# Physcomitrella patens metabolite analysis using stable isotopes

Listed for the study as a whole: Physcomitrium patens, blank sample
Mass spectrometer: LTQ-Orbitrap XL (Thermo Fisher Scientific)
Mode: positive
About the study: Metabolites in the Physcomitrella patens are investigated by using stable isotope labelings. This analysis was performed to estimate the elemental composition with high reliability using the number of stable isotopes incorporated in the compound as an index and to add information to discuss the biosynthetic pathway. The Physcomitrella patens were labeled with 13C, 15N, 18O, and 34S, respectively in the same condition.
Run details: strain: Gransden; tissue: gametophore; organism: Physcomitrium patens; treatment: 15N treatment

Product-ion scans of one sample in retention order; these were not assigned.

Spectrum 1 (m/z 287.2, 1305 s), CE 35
ProductMz  height
=====================
200.2      100
132.1      93
86.2       64
182.2      62
241.3      45
130.2      38
228.2      30
126.2      14
112.2      6
97.2       4
157.9      3
210.1      2
140.2      2
269.2      2

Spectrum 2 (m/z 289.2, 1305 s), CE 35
ProductMz  height
=====================
202.2      100
244.3      93
133.1      80
87.1       75
184.1      73
134.2      63
201.2      44
131.1      32
88.1       30
272.2      28
183.1      27
230.3      26
132.2      22
186.1      14

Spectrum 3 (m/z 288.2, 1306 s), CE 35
ProductMz  height
=====================
132.1      100
200.1      98
86.1       67
182.2      63
242.2      56
201.2      53
133.2      43
183.2      36
130.1      33
228.2      31
87.2       25
241.3      21
229.2      19
126.1      13

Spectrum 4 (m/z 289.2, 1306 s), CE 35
ProductMz  height
=====================
133.1      100
87.1       85
201.2      80
243.2      74
183.1      64
131.1      38
229.2      31
244.4      21
200.3      14
271.3      13
242.5      12
185.2      12
132.2      11
127.2      11

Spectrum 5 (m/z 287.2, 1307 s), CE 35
ProductMz  height
=====================
200.1      100
132.0      87
241.3      76
86.1       58
182.2      57
130.2      35
228.2      24
126.1      15
112.1      5
210.1      4
140.2      4
132.7      3
186.0      3
269.3      2

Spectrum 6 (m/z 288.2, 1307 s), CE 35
ProductMz  height
=====================
242.3      100
200.1      79
132.1      70
201.2      54
182.2      43
133.2      39
86.0       37
87.2       34
183.1      28
241.2      22
130.1      19
228.2      18
229.2      17
131.1      15

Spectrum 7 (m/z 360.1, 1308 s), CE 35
ProductMz  height
=====================
189.1      100
307.0      69
248.1      67
231.1      67
289.0      60
324.9      58
203.2      57
266.1      56
127.0      48
161.1      42
230.4      39
249.0      27
105.1      17
185.2      15

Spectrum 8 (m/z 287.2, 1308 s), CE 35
ProductMz  height
=====================
241.3      100
200.1      80
132.2      78
86.1       56
182.3      45
130.1      27
228.2      27
126.2      10
140.1      6
112.2      3
186.2      2
97.1       2
168.0      2
259.0      2

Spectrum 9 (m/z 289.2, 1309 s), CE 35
ProductMz  height
=====================
244.3      100
202.3      37
184.2      33
133.1      33
87.1       29
134.2      24
201.3      20
183.1      14
230.1      13
88.2       13
243.6      13
131.1      11
272.1      8
132.1      7

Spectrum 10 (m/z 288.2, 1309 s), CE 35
ProductMz  height
=====================
242.2      100
200.1      53
132.1      53
201.2      31
133.2      29
182.1      29
241.3      27
86.1       24
87.2       21
183.3      15
130.2      13
228.3      12
229.2      11
131.2      9

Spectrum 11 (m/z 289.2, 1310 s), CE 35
ProductMz  height
=====================
243.2      100
201.1      57
133.2      46
87.2       41
183.2      36
242.3      16
131.0      15
244.3      12
229.3      11
132.3      10
127.2      8
202.2      7
141.2      6
228.6      6

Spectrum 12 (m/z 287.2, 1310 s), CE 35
ProductMz  height
=====================
241.3      100
200.1      65
132.2      57
182.1      35
86.1       35
130.1      17
228.2      17
140.1      5
126.1      4
269.3      4
168.0      3
97.1       2
210.1      2
158.2      1

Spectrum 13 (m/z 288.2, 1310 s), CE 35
ProductMz  height
=====================
242.3      100
200.1      35
132.1      34
201.2      28
86.1       27
241.3      26
133.2      24
182.1      19
183.2      17
87.1       13
228.2      11
130.0      9
126.2      7
229.2      6

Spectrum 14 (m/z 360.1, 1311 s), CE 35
ProductMz  height
=====================
189.1      100
230.8      99
248.1      68
307.0      68
289.0      65
266.1      61
324.9      58
203.1      53
127.1      47
161.1      46
249.0      36
185.2      21
105.0      15
145.1      13

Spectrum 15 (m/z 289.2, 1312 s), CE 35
ProductMz  height
=====================
243.3      100
133.2      51
201.2      45
87.1       39
183.1      29
242.4      24
244.4      16
131.0      15
271.1      14
229.2      13
200.5      12
127.2      9
141.2      9
202.2      6

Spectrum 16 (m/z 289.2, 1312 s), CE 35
ProductMz  height
=====================
244.3      100
202.2      35
133.1      27
184.2      26
87.1       24
201.1      19
243.5      18
134.2      17
88.2       15
230.2      13
272.1      13
131.1      10
183.3      9
132.1      7

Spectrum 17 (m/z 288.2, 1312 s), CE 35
ProductMz  height
=====================
242.2      100
200.1      54
132.2      43
201.2      37
182.2      35
86.1       31
87.1       27
133.2      26
183.1      23
241.3      23
270.1      13
229.2      11
228.2      10
130.0      10

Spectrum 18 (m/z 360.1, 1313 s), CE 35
ProductMz  height
=====================
189.1      100
230.9      81
288.9      71
307.1      63
325.0      63
248.1      59
266.1      58
203.2      52
127.0      44
161.2      42
249.0      33
230.2      19
105.1      16
185.1      13

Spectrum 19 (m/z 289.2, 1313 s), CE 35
ProductMz  height
=====================
243.2      100
201.1      77
133.2      72
87.2       64
183.2      54
242.5      26
271.1      25
229.1      25
131.1      23
244.3      17
141.1      15
202.3      8
132.1      7
127.2      7

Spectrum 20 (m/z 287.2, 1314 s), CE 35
ProductMz  height
=====================
241.3      100
200.2      88
132.1      85
182.1      60
86.1       59
130.1      26
228.2      24
269.2      14
126.2      12
140.0      5
112.1      4
271.1      3
197.1      3
97.1       3

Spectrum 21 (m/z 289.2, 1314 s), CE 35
ProductMz  height
=====================
244.3      100
202.2      54
184.2      38
87.0       34
272.1      33
133.1      32
134.1      23
201.1      22
88.1       20
243.5      20
131.2      20
230.1      17
183.2      14
132.2      12

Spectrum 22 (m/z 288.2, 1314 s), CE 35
ProductMz  height
=====================
242.3      100
200.1      81
132.2      72
182.2      49
86.1       48
241.3      43
201.2      43
133.2      35
130.1      28
183.3      26
228.2      23
87.1       21
270.0      18
131.1      15

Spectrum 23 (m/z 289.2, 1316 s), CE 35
ProductMz  height
=====================
243.2      100
133.1      75
201.1      74
183.1      66
87.1       58
271.2      46
131.1      26
229.2      21
244.3      21
132.2      15
242.3      14
202.3      12
127.1      11
200.2      9

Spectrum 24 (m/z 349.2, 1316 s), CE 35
ProductMz  height
=====================
261.1      100
233.1      70
189.1      54
161.1      49
243.1      45
187.2      29
207.1      21
133.1      15
131.1      13
232.4      9
289.2      9
271.3      7
201.0      5
303.2      5

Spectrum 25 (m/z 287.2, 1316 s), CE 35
ProductMz  height
=====================
241.4      100
132.2      91
200.2      79
182.3      62
86.2       59
269.1      28
228.3      28
130.2      26
126.2      9
227.3      6
97.1       6
181.3      4
246.1      3
270.1      3

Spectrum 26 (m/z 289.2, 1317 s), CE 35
ProductMz  height
=====================
202.2      100
244.2      95
272.2      75
134.1      47
133.2      41
87.2       41
184.1      40
88.2       31
230.3      27
273.0      26
131.2      25
183.2      24
201.1      21
132.1      21

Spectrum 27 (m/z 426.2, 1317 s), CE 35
ProductMz  height
=====================
408.8      100
391.0      91
161.1      46
143.1      17
390.1      15
372.9      13
407.7      7
249.1      6
231.0      6
372.0      4
416.9      3
355.2      2
125.1      2
127.1      1

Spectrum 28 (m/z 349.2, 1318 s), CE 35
ProductMz  height
=====================
261.2      100
189.1      80
233.1      74
161.2      64
243.2      44
187.1      35
133.2      26
207.1      21
260.2      20
188.2      15
262.2      15
131.2      14
190.1      10
159.9      10

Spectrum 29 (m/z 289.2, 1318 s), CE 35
ProductMz  height
=====================
243.3      100
201.1      98
133.2      89
87.1       58
183.1      56
271.1      36
131.1      33
229.3      22
127.1      11
171.2      8
211.2      7
141.1      6
185.2      5
228.5      3

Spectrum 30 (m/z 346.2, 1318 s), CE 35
ProductMz  height
=====================
259.2      100
231.2      69
159.2      48
188.1      36
185.1      32
241.1      25
187.0      25
205.2      18
132.2      17
242.1      13
130.1      12
287.2      12
300.3      6
269.3      5

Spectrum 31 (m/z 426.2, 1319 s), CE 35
ProductMz  height
=====================
391.0      100
408.8      67
161.0      33
390.4      26
373.0      20
407.8      13
231.1      9
143.1      9
249.1      5
372.3      4
355.1      3
389.6      3
213.1      2
125.1      1

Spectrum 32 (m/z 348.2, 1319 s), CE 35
ProductMz  height
=====================
261.3      100
260.2      98
189.2      86
232.1      68
233.1      58
188.2      51
243.3      47
161.2      47
160.1      46
242.2      38
187.2      38
133.2      32
186.2      24
159.2      22

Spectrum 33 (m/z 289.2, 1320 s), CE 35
ProductMz  height
=====================
201.1      100
133.1      87
243.3      86
87.2       64
183.2      63
271.1      52
229.3      34
131.1      30
171.2      13
127.2      11
86.5       7
185.1      5
141.2      5
113.2      5

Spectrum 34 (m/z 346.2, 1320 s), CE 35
ProductMz  height
=====================
259.3      100
231.0      66
159.1      55
188.1      38
241.2      32
185.1      27
187.2      24
132.2      20
205.1      16
242.2      15
287.3      12
130.1      10
300.2      8
169.2      4

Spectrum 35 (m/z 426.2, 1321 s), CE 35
ProductMz  height
=====================
390.9      100
408.7      34
372.9      31
390.2      15
161.0      13
231.0      11
143.1      5
354.9      3
407.6      3
372.2      3
249.0      2
127.1      1
389.2      1

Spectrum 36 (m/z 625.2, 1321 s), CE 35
ProductMz  height
=====================
607.2      100
563.3      18
487.3      3
469.2      1

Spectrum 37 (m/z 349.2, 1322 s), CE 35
ProductMz  height
=====================
261.2      100
189.1      81
233.2      76
161.1      60
243.2      50
187.2      39
260.4      25
133.1      25
207.2      23
262.3      17
232.2      14
131.2      13
160.1      12
188.1      11

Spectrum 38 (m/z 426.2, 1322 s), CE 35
ProductMz  height
=====================
391.0      100
373.0      35
408.6      24
390.1      15
231.1      15
372.3      8
161.0      6
143.2      3
355.1      3
127.2      2

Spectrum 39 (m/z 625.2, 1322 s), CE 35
ProductMz  height
=====================
607.3      100
563.3      18
606.4      13
487.3      3
562.6      3
469.2      1

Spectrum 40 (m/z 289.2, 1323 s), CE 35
ProductMz  height
=====================
201.1      100
133.1      81
183.2      71
243.3      69
87.1       55
271.2      46
131.1      28
229.2      26
127.2      8
171.2      6
113.2      5
141.1      5
253.2      4
243.9      3

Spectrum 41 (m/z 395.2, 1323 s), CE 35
ProductMz  height
=====================
377.0      100
147.1      53
376.4      29
249.1      19
231.0      16
129.1      13
359.0      12
333.2      4
341.2      4
248.5      3
340.6      2
358.0      2
127.1      2
385.6      1

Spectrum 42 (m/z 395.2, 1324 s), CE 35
ProductMz  height
=====================
377.0      100
147.0      40
248.9      24
230.9      18
376.3      17
358.8      10
129.1      10
341.3      4
333.2      4
127.2      3
340.6      2
187.2      1
323.2      1

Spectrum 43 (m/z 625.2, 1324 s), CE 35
ProductMz  height
=====================
607.2      100
563.4      16
562.8      6
487.3      4
469.2      2

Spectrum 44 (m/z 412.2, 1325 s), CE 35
ProductMz  height
=====================
394.9      100
394.2      16
376.8      16
402.9      1
359.1      1
147.1      1

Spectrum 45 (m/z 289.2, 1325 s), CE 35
ProductMz  height
=====================
201.1      100
133.1      91
243.2      87
87.1       72
183.2      70
229.3      40
271.2      39
131.2      33
171.2      16
127.1      10
113.1      5
280.2      4
141.1      4
253.2      3

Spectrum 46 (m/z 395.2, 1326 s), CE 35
ProductMz  height
=====================
376.8      100
147.0      46
249.1      18
231.2      14
129.1      11
359.0      9
340.9      6
333.1      4
127.0      3
248.5      3
230.6      2
358.1      1
187.1      1
237.1      1

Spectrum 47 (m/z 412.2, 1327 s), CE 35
ProductMz  height
=====================
395.0      100
394.4      26
377.0      8
393.3      2
367.2      1
396.9      1
283.4      1

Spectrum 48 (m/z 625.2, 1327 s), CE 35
ProductMz  height
=====================
607.3      100
563.2      29
606.5      18
487.2      7
469.3      3
581.3      2
486.2      1

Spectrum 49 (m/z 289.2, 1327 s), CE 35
ProductMz  height
=====================
201.1      100
133.1      96
243.2      67
183.2      60
87.2       58
271.2      42
131.1      28
229.2      24
171.1      20
127.1      14
280.3      6
211.0      6
244.9      5
113.1      4

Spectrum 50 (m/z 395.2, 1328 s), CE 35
ProductMz  height
=====================
376.9      100
147.0      77
248.9      22
129.1      17
231.1      16
359.0      11
341.1      5
333.2      5
375.8      5
127.1      3
213.1      1
236.9      1

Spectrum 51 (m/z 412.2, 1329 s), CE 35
ProductMz  height
=====================
394.9      100
394.1      11
377.2      6
376.5      5
367.1      1

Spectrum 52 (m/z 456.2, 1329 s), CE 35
ProductMz  height
=====================
336.9      100
355.0      34
231.0      32
319.0      22
300.9      15
197.0      8
354.3      8
215.1      3
318.4      3
213.1      3
275.1      2
193.1      1
249.0      1

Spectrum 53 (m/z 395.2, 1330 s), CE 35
ProductMz  height
=====================
378.0      100
386.9      54
355.2      24
147.2      20
350.4      16
381.0      15
366.5      12
148.2      12
367.3      8
360.2      8
382.2      7
379.4      7
351.4      5
249.8      5

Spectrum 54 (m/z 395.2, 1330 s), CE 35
ProductMz  height
=====================
377.1      100
147.1      52
231.0      19
249.0      16
376.2      14
129.1      14
359.1      7
341.1      7
358.5      6
333.2      4
127.1      3
340.3      2
213.1      2
237.1      1

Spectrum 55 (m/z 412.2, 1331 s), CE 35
ProductMz  height
=====================
395.1      100
394.5      29
376.9      11
393.5      5
376.3      2
403.0      2
367.1      1
359.0      1

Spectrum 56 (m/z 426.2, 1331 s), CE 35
ProductMz  height
=====================
391.0      100
372.8      48
390.3      24
231.1      18
408.8      16
408.0      5
161.1      4
355.1      3
325.0      3
307.0      2
143.1      2
127.1      1
394.9      1
354.4      1

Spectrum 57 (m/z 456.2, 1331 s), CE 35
ProductMz  height
=====================
336.9      100
354.8      44
231.1      32
319.0      22
300.9      16
197.1      9
213.1      3
318.4      3
193.1      2
215.2      2
275.2      2

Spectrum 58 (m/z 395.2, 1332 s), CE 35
ProductMz  height
=====================
378.0      100
386.7      41
377.2      14
231.2      13
351.1      11
359.8      9
249.2      8
342.1      7
381.4      7
147.0      7
148.0      5
355.1      5
350.1      5
248.4      4

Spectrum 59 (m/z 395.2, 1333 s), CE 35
ProductMz  height
=====================
377.0      100
147.0      20
231.0      15
376.3      14
248.9      11
359.0      10
129.1      5
341.2      5
333.1      3
358.4      3
127.1      2
213.1      1
340.4      1

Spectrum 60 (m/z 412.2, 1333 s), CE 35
ProductMz  height
=====================
395.1      100
394.4      35
377.0      22

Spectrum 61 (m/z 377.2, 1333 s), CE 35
ProductMz  height
=====================
231.1      100
359.1      98
341.0      32
358.5      24
315.2      15
127.1      11
340.2      6
187.2      6
297.2      5
237.1      4
213.0      4
248.9      4
323.3      3
255.3      3

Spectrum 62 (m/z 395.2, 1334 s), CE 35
ProductMz  height
=====================
377.9      100
386.7      32
377.3      22
387.3      18
350.2      15
351.1      9
366.5      8
378.8      8
231.2      7
360.3      7
147.0      7
334.2      6
355.2      6
381.4      6

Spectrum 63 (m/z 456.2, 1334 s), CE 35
ProductMz  height
=====================
337.0      100
354.9      53
231.0      39
319.2      25
336.4      14
301.1      11
197.1      9
300.3      7
213.1      4
318.5      3
215.1      3
446.9      3
438.2      3
275.1      2

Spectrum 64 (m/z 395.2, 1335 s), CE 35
ProductMz  height
=====================
376.9      100
359.0      11
231.0      7
147.1      5
248.9      3
341.1      3
358.4      2
129.1      1
333.2      1

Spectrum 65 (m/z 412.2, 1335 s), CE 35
ProductMz  height
=====================
395.0      100
377.0      26
394.3      24

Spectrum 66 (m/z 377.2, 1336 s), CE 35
ProductMz  height
=====================
359.0      100
231.1      82
340.9      22
315.2      13
358.4      11
127.0      6
187.1      5
237.1      4
340.2      4
213.1      3
255.1      3
323.2      2
297.2      1
147.2      1

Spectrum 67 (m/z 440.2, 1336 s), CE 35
ProductMz  height
=====================
376.9      100
359.0      34
394.9      27
231.1      23
341.1      5
394.2      3
340.4      3
315.1      3
213.1      2
237.1      2
147.0      2
187.1      2
249.0      2
333.2      1

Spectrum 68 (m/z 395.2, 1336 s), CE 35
ProductMz  height
=====================
377.0      100
378.1      21
376.3      11
358.9      7
386.5      7
231.0      4
147.1      4
360.1      3
350.3      3
387.3      2
366.3      2
341.0      1
129.1      1
365.3      1

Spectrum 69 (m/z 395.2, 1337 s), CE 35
ProductMz  height
=====================
377.0      100
359.0      13
376.4      12
231.1      6
147.1      3
340.9      2

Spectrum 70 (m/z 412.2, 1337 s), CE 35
ProductMz  height
=====================
394.9      100
377.0      24
394.2      15

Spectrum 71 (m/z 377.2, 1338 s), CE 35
ProductMz  height
=====================
359.0      100
231.1      75
341.0      21
315.1      12
187.2      4
127.1      4
237.1      4
255.2      3
213.1      3
340.0      2
323.3      1

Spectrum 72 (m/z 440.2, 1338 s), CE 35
ProductMz  height
=====================
377.1      100
359.2      33
231.2      25
394.9      23
376.4      16
341.0      7
358.5      5
315.1      3
394.1      3
187.1      2
237.0      2
147.1      2
213.1      2
333.1      1

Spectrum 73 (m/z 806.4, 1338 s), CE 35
ProductMz  height
=====================
788.3      100
541.5      52
705.5      49
667.4      48
797.4      40
583.8      33
771.3      27
724.9      24
404.2      16
596.6      12

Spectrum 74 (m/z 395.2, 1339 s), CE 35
ProductMz  height
=====================
376.9      100
359.0      12
231.1      5
147.1      2
341.0      1

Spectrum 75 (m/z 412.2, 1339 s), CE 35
ProductMz  height
=====================
394.9      100
376.9      22

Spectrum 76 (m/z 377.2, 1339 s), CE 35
ProductMz  height
=====================
359.0      100
231.0      71
340.9      22
315.2      12
187.2      5
127.1      5
237.0      4
213.1      3
255.1      2
323.2      2
339.8      1
297.3      1
109.1      1

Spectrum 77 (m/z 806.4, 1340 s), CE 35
ProductMz  height
=====================
788.2      100
617.1      32
770.4      28
643.5      24
797.1      19
482.5      15
405.1      13
652.4      13
716.4      12
658.3      12
450.3      10
454.0      9
669.4      8
297.2      7

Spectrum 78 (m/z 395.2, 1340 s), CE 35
ProductMz  height
=====================
377.0      100
376.3      17
378.0      12
359.3      6
358.6      5
386.6      4
231.1      2
340.9      2
147.1      1
379.1      1
146.5      1

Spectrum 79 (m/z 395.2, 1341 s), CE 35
ProductMz  height
=====================
377.0      100
359.0      11
231.0      5
341.1      1
147.1      1

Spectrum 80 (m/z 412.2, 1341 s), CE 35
ProductMz  height
=====================
394.9      100
377.0      22
394.2      13
376.4      3

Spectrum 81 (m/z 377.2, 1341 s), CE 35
ProductMz  height
=====================
359.0      100
231.0      68
340.9      21
315.2      12
187.2      4
127.1      4
237.1      4
213.0      2
255.2      2
339.9      1
323.2      1

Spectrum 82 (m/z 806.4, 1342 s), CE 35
ProductMz  height
=====================
788.3      100
797.5      75
760.8      63
631.7      59
404.5      47
360.6      41
594.3      36
450.1      34
762.4      31
752.6      30
740.3      25
288.4      21
261.0      20
760.2      19

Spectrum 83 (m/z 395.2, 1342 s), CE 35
ProductMz  height
=====================
378.0      100
377.1      51
386.8      16
351.1      13
360.0      10
387.6      8
197.3      8
308.8      7
381.3      5
213.4      5
333.3      5
335.5      4
373.0      4
350.3      4

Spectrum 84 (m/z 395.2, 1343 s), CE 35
ProductMz  height
=====================
376.9      100
359.1      10
231.1      5
358.5      2
147.0      2
340.9      1

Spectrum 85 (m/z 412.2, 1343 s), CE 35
ProductMz  height
=====================
395.0      100
377.0      27
394.3      21

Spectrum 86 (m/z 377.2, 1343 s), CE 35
ProductMz  height
=====================
358.9      100
231.1      72
340.9      23
315.2      11
127.1      4
187.2      4
237.0      4
213.0      3
255.1      3
339.9      2
317.4      1
297.2      1
323.3      1

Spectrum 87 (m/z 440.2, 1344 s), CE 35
ProductMz  height
=====================
376.9      100
359.2      25
231.1      20
395.1      18
394.4      6
358.5      4
341.2      4
340.5      3
315.2      3
422.1      2
187.0      2
237.1      2
213.1      2
431.3      2

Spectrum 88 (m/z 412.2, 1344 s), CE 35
ProductMz  height
=====================
396.0      100
395.3      27
378.0      27
394.3      3
377.3      3
404.0      2
326.8      2
265.5      1
382.8      1

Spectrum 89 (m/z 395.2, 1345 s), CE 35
ProductMz  height
=====================
376.9      100
359.2      10
231.1      5
147.1      4
358.6      2
341.0      2
249.1      1
129.2      1

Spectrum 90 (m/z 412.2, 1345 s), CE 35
ProductMz  height
=====================
394.9      100
376.9      24
394.2      11

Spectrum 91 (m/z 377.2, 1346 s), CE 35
ProductMz  height
=====================
359.0      100
231.0      83
340.8      25
315.1      12
358.3      9
127.1      6
237.0      5
249.1      5
187.2      5
317.3      3
129.0      3
213.1      3
255.2      2
339.9      2
